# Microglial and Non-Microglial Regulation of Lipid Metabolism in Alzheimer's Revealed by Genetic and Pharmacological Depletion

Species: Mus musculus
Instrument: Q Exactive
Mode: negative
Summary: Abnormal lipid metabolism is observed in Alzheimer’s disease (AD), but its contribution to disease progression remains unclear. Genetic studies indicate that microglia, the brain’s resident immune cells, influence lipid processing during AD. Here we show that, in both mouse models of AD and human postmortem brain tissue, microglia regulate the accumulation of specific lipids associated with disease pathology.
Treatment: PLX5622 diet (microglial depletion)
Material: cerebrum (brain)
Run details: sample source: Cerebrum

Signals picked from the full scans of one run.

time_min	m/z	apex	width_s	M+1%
0.13	926.424	9.5e4	6	-
0.13	593.448	9.4e4	5	-
0.13	817.932	9.3e4	5	-
0.13	750.934	9.3e4	2	-
0.13	793.435	9.1e4	5	-
0.13	941.917	9.1e4	6	-
0.13	790.936	8.4e4	4	28
0.13	684.942	8.3e4	5	-
0.13	959.420	8.3e4	6	-
0.13	660.446	8.2e4	6	-
0.13	758.931	8.1e4	4	-
0.13	774.542	7.8e4	5	66
0.13	760.484	7.7e4	4	103
0.13	800.931	7.7e4	5	-
0.13	776.434	7.6e4	7	66
0.14	834.526	5.5e6	4	51
0.14	678.432	3.9e6	4	37
0.14	885.546	2.4e6	4	53
0.14	788.542	1.6e6	4	48
0.14	888.620	1.1e6	4	53
0.14	778.511	8.8e5	4	44
0.14	693.468	5.5e5	5	40
0.14	857.515	4.9e5	4	50
0.14	883.531	4.5e5	5	49
0.14	810.526	4.1e5	5	52
0.14	838.557	3.7e5	5	59
0.14	775.932	2.7e5	5	18
0.14	848.541	2.6e5	5	57
0.14	878.600	2.2e5	5	46
0.14	747.515	2.2e5	5	37
0.14	906.631	2.2e5	5	56
0.14	892.926	2.2e5	5	9
0.14	591.401	2.1e5	5	35
0.14	958.918	2.1e5	5	-
0.14	760.510	2.0e5	5	41
0.14	749.491	1.9e5	6	92
0.14	824.542	1.9e5	5	49
0.14	673.479	1.9e5	5	39
0.14	975.919	1.9e5	5	9
0.14	726.369	1.8e5	4	44
0.14	904.615	1.7e5	5	57
0.14	942.923	1.6e5	5	-
0.14	701.510	1.5e5	7	51
0.14	748.483	1.5e5	5	83
0.14	761.993	1.4e5	6	37
0.14	808.928	1.4e5	4	-
0.14	816.573	1.4e5	6	47
0.14	832.547	1.3e5	5	50
0.14	992.920	1.3e5	6	14
0.14	717.938	1.2e5	5	-
0.14	766.536	1.2e5	5	51
0.14	832.511	1.2e5	5	58
0.14	882.526	1.2e5	7	-
0.14	850.927	1.2e5	3	-
0.14	862.605	1.2e5	7	61
0.14	708.435	1.1e5	5	54
0.14	863.562	1.1e5	5	44
0.14	820.510	1.1e5	5	41
0.14	826.431	1.0e5	4	-
0.14	843.431	1.0e5	3	-
0.14	773.491	1.0e5	4	69
0.14	900.924	1.0e5	4	-
0.14	725.993	1.0e5	5	109
0.14	806.545	9.5e4	5	45
0.14	756.380	9.4e4	7	40
0.14	878.495	9.3e4	3	55
0.14	804.515	9.2e4	7	50
0.14	772.483	8.6e4	5	-
0.14	893.428	8.4e4	3	-
0.14	723.476	8.3e4	3	89
0.14	865.500	8.2e4	7	69
0.14	976.421	8.1e4	5	-
0.14	886.604	8.0e4	7	48
0.14	933.920	7.9e4	3	-
0.14	734.940	7.8e4	3	-
0.14	881.515	7.5e4	7	-
0.21	834.526	8.2e6	4	52
0.21	678.432	5.2e6	4	37
0.21	885.546	3.1e6	4	50
0.21	788.541	2.3e6	4	44
0.21	888.620	1.3e6	4	56
0.21	778.511	1.1e6	4	43
0.21	693.468	7.1e5	4	39
0.21	786.526	6.7e5	4	49
0.21	810.526	5.9e5	4	51
0.21	857.515	5.9e5	4	50
0.21	883.531	5.8e5	4	50
0.21	619.413	5.7e5	4	73
0.21	838.557	5.7e5	4	51
0.21	559.951	5.0e5	4	-
0.21	609.947	4.2e5	4	-
0.21	592.947	4.1e5	4	-
0.21	952.833	4.0e5	4	-
0.21	848.541	3.6e5	4	63
0.21	642.943	3.5e5	4	-
0.21	744.479	3.3e5	4	40
0.21	591.401	3.2e5	4	35
0.21	692.940	3.2e5	4	-
0.21	659.944	3.2e5	4	5
0.21	747.515	3.0e5	4	36
0.21	726.369	2.8e5	4	42
0.21	742.937	2.7e5	4	-
0.21	824.542	2.5e5	4	50
0.21	760.510	2.5e5	4	44
0.21	673.479	2.5e5	4	-
0.21	749.491	2.5e5	4	80
0.21	906.631	2.3e5	4	46
0.21	842.930	2.3e5	4	-
0.21	701.510	2.2e5	4	47
0.21	792.933	2.2e5	4	-
0.21	825.930	2.2e5	4	-
0.21	576.952	2.1e5	4	-
0.21	709.941	2.1e5	5	-
0.21	878.600	2.1e5	4	57
0.21	875.926	2.1e5	5	13
0.21	775.933	2.0e5	4	-
0.21	925.923	2.0e5	4	18
0.21	725.936	2.0e5	4	-
0.21	816.573	2.0e5	4	-
0.21	736.483	1.9e5	4	92
0.21	904.615	1.8e5	4	58
0.21	832.511	1.8e5	4	56
0.21	832.547	1.8e5	4	47
0.21	675.939	1.8e5	5	36
0.21	882.526	1.7e5	4	-
0.21	908.921	1.7e5	4	32
0.21	724.483	1.6e5	5	93
0.21	862.605	1.5e5	4	46
0.21	759.938	1.5e5	4	-
0.21	892.926	1.5e5	4	-
0.21	858.925	1.5e5	4	62
0.21	958.918	1.5e5	4	19
0.21	987.838	1.4e5	4	-
0.21	975.919	1.4e5	4	-
0.21	756.380	1.4e5	4	-
0.21	726.499	1.3e5	5	77
0.21	747.476	1.3e5	4	100
0.21	804.515	1.3e5	4	49
0.21	735.476	1.3e5	4	90
0.21	643.445	1.3e5	4	-
0.21	760.483	1.3e5	4	94
0.21	820.510	1.2e5	4	45
0.21	865.499	1.2e5	4	-
0.21	626.948	1.2e5	4	-
0.21	881.515	1.2e5	4	-
0.21	863.562	1.2e5	4	-
0.21	992.920	1.2e5	4	-
0.21	723.476	1.1e5	4	90
0.21	808.547	1.1e5	4	51
0.21	909.546	1.1e5	4	59
0.21	717.938	1.1e5	4	-
0.21	593.448	1.1e5	5	-
0.21	878.495	1.1e5	4	54
0.21	942.923	1.1e5	4	-
0.21	723.494	1.1e5	4	27
0.21	610.449	1.1e5	4	-
0.21	797.531	1.0e5	4	50
0.21	772.483	9.8e4	4	100
0.21	693.444	9.7e4	4	-
0.21	809.934	9.7e4	4	-
0.21	886.604	9.4e4	4	60
0.21	808.928	9.2e4	4	-
0.21	708.435	9.1e4	4	70
0.21	769.500	9.1e4	4	-
0.21	767.935	9.0e4	4	-
0.21	776.434	8.9e4	4	-
0.21	800.931	8.8e4	4	-
0.21	687.477	8.8e4	4	31
0.21	790.936	8.7e4	4	-
0.21	826.432	8.7e4	2	-
0.21	814.558	8.6e4	4	-
0.21	743.439	8.3e4	5	-
0.21	793.435	8.2e4	4	-
0.21	860.589	7.9e4	4	41
0.21	650.941	7.8e4	4	31
0.21	817.932	7.8e4	4	-
0.21	843.431	7.7e4	4	-
0.21	774.542	7.6e4	4	66
0.21	876.428	7.6e4	4	-
0.21	659.383	7.5e4	4	24
0.21	991.913	7.5e4	2	-
0.23	806.545	7.9e4	4	52
0.24	572.306	1.3e6	4	32
0.24	986.835	7.3e5	4	-
0.24	628.369	3.9e5	4	37
0.24	602.317	3.1e5	4	33
0.24	886.842	2.2e5	4	18
0.24	686.474	2.0e5	4	-
0.24	658.380	1.9e5	4	-
0.24	567.948	1.5e5	4	-
0.24	625.942	1.5e5	4	-
0.24	617.945	1.4e5	3	-
0.24	857.465	1.1e5	4	54
0.24	575.945	1.1e5	5	-
0.24	766.536	1.1e5	4	-
0.24	790.535	1.0e5	3	63
0.24	674.482	9.6e4	4	-
0.24	852.840	9.1e4	3	21
0.24	784.547	8.6e4	4	-
0.24	684.942	8.1e4	4	-
0.24	817.577	7.9e4	4	-
0.24	584.949	1.4e5	4	-
0.24	560.452	1.2e5	4	-
0.24	667.942	1.1e5	4	-
0.24	634.946	1.1e5	4	-
0.47	986.836	6.2e5	2	24
0.47	952.834	5.1e5	6	18
0.47	886.843	3.8e5	2	-
0.47	852.841	2.9e5	6	-
0.47	786.849	2.5e5	6	-
0.47	557.251	2.3e5	3	31
0.47	918.833	1.3e5	2	-
0.47	575.216	7.5e4	2	-
0.50	559.951	2.9e5	6	-
0.50	592.947	2.3e5	6	-
0.50	609.948	2.1e5	17	-
0.50	659.945	1.5e5	6	-
0.50	692.940	1.5e5	10	-
0.50	611.094	1.4e5	3	31
0.50	742.938	1.3e5	6	-
0.50	576.952	1.2e5	6	-
0.50	792.934	1.2e5	6	-
0.50	709.942	1.1e5	6	-
0.50	675.940	9.2e4	6	-
0.50	584.950	8.9e4	5	-
0.50	567.949	7.6e4	5	-
0.67	834.526	1.9e6	5	53
0.67	678.433	1.7e6	6	37
0.67	885.547	9.4e5	5	54
0.67	788.542	4.7e5	5	48
0.67	778.512	3.3e5	6	45
0.67	888.621	2.9e5	5	53
0.67	693.468	2.3e5	5	-
0.67	857.515	2.2e5	6	-
0.67	883.531	2.0e5	5	48
0.67	786.526	1.5e5	6	-
0.67	810.526	1.3e5	5	-
0.67	744.480	1.2e5	5	-
0.67	848.542	1.2e5	5	53
0.67	838.557	1.1e5	5	43
0.67	747.515	8.1e4	5	47
0.67	619.414	7.8e4	6	36
0.68	572.307	9.1e4	14	-
0.68	775.933	8.5e4	15	-
0.95	721.283	7.6e5	2	36
0.95	591.183	6.9e5	2	28
0.95	559.951	6.3e5	3	-
0.95	592.947	6.3e5	3	-
0.95	719.286	6.1e5	2	30
0.95	603.389	6.1e5	2	36
0.95	609.948	5.7e5	3	-
0.95	642.944	5.6e5	3	-
0.95	589.186	4.8e5	2	24
0.95	692.941	4.6e5	3	-
0.95	659.945	4.0e5	3	-
0.95	627.282	3.8e5	2	-
0.95	742.938	3.5e5	3	-
0.95	629.279	3.5e5	2	-
0.95	675.939	3.4e5	3	42
0.95	775.933	3.1e5	3	18
0.95	576.952	3.0e5	3	-
0.95	918.833	2.9e5	3	-
0.95	725.936	2.8e5	3	28
0.95	825.930	2.7e5	3	44
0.95	625.942	2.7e5	3	-
0.95	709.942	2.6e5	3	-
0.95	759.938	2.2e5	3	21
0.95	585.378	2.1e5	2	-
0.95	621.355	2.1e5	2	-
0.95	626.949	2.0e5	3	-
0.95	575.946	2.0e5	3	-
0.95	813.285	1.9e5	2	-
0.95	671.308	1.9e5	2	-
0.95	892.929	1.8e5	3	16
0.95	590.950	1.7e5	2	-
0.95	643.446	1.7e5	3	-
0.95	690.943	1.6e5	2	-
0.95	580.962	1.6e5	2	-
0.95	808.929	1.6e5	3	76
0.95	610.450	1.6e5	3	-
0.95	790.937	1.6e5	3	-
0.95	560.453	1.5e5	3	-
0.95	673.305	1.4e5	2	-
0.95	624.952	1.4e5	2	-
0.95	567.949	1.3e5	3	-
0.95	593.449	1.3e5	3	-
0.95	729.314	1.3e5	2	-
0.95	758.932	1.3e5	3	-
0.95	958.920	1.3e5	3	-
0.95	617.946	1.3e5	3	-
0.95	599.215	1.3e5	2	-
0.95	605.228	1.3e5	2	45
0.95	693.443	1.3e5	3	-
0.95	731.311	1.3e5	2	-
0.95	683.308	1.2e5	2	-
0.95	925.923	1.2e5	3	82
0.95	680.955	1.2e5	3	-
0.95	811.289	1.2e5	2	-
0.95	708.935	1.2e5	3	-
0.95	660.447	1.2e5	3	-
0.95	776.435	1.1e5	3	51
0.95	856.928	1.1e5	3	-
0.95	890.930	1.1e5	3	-
0.95	667.942	1.1e5	3	-
0.95	827.330	1.0e5	2	-
0.95	853.844	1.0e5	3	-
0.95	760.440	9.7e4	2	47
0.95	787.853	9.7e4	3	-
0.95	587.347	9.7e4	2	-
0.95	726.438	9.3e4	3	85
0.95	631.419	9.3e4	2	-
0.95	626.444	9.2e4	2	-
0.95	724.945	9.2e4	3	-
0.95	793.436	9.0e4	3	-
0.95	942.924	8.9e4	3	-
0.95	956.921	8.6e4	3	-
0.95	676.441	8.5e4	3	-
0.95	826.432	8.5e4	3	140
0.95	637.312	8.5e4	2	-
0.95	829.326	8.4e4	2	-
0.95	555.206	8.3e4	2	-
0.95	756.934	8.2e4	3	-
0.95	990.923	8.0e4	3	-
0.95	640.947	7.6e4	2	-
0.96	792.934	2.6e5	3	-
0.96	842.931	1.9e5	3	-
0.96	875.927	1.7e5	3	18
0.96	584.950	1.4e5	3	-
0.96	908.923	1.4e5	3	-
0.96	992.922	1.3e5	3	20
0.96	858.926	1.3e5	3	46
0.96	607.360	1.2e5	2	-
0.96	743.439	9.3e4	3	-
0.96	651.386	9.1e4	3	47
0.96	634.946	8.7e4	3	-
0.97	790.535	1.2e5	3	56
0.97	766.537	8.2e4	3	51
0.98	975.920	1.0e5	3	-
0.98	687.478	9.6e4	3	-
1.02	725.936	2.3e5	9	-
1.02	726.438	7.4e4	5	-
1.07	973.781	1.5e5	9	-
1.07	759.938	1.5e5	9	-
1.07	858.925	1.3e5	9	-
1.07	746.510	1.0e5	3	-
1.07	827.455	9.4e4	10	-
1.07	941.918	8.6e4	3	-
1.07	774.542	8.3e4	7	-
1.07	793.435	8.1e4	9	-
1.07	610.449	7.9e4	9	-
1.07	776.434	7.8e4	2	-
1.13	866.502	9.0e4	6	-
1.13	812.541	8.4e4	6	-
1.20	619.414	5.1e5	16	72
1.20	849.545	2.0e5	17	-
1.20	857.465	1.4e5	17	56
1.20	820.510	1.2e5	6	-
1.20	737.993	1.1e5	6	-
1.20	909.547	1.1e5	6	64
1.20	735.978	9.9e4	4	-
1.20	760.484	9.0e4	7	110
1.20	725.490	8.7e4	7	-
1.21	825.545	1.2e5	7	-
1.26	724.986	1.0e5	3	-
1.32	834.526	8.9e6	9	-
1.32	678.432	6.4e6	9	39
1.32	885.546	3.2e6	9	54
1.32	788.542	2.2e6	9	46
1.32	888.620	9.3e5	8	-
1.32	778.512	8.6e5	9	46
1.32	693.468	6.8e5	9	45
1.32	883.531	6.8e5	9	47
1.32	810.526	6.6e5	9	46
1.32	838.557	5.4e5	9	54
1.32	858.519	3.8e5	9	-
1.32	591.401	3.7e5	9	35
1.32	787.530	3.6e5	9	-
1.32	747.515	2.9e5	9	39
1.32	760.510	2.9e5	9	47
1.32	837.534	2.6e5	9	-
1.32	824.542	2.5e5	9	-
1.32	673.479	2.4e5	9	-
1.32	701.510	2.3e5	9	45
1.32	832.511	2.0e5	9	-
1.32	756.380	2.0e5	9	-
1.32	890.636	2.0e5	6	58
1.32	708.435	1.9e5	8	-
1.32	745.483	1.8e5	9	-
1.32	816.573	1.7e5	9	-
1.32	620.417	1.7e5	16	-
1.32	865.499	1.6e5	9	-
1.32	738.499	1.5e5	6	-
1.32	904.615	1.4e5	8	59
1.32	737.491	1.4e5	8	-
1.32	906.632	1.4e5	8	63
1.32	735.476	1.3e5	8	-
1.32	878.600	1.3e5	8	-
1.32	881.516	1.3e5	8	-
1.32	808.547	1.3e5	5	50
1.32	750.497	1.3e5	8	40
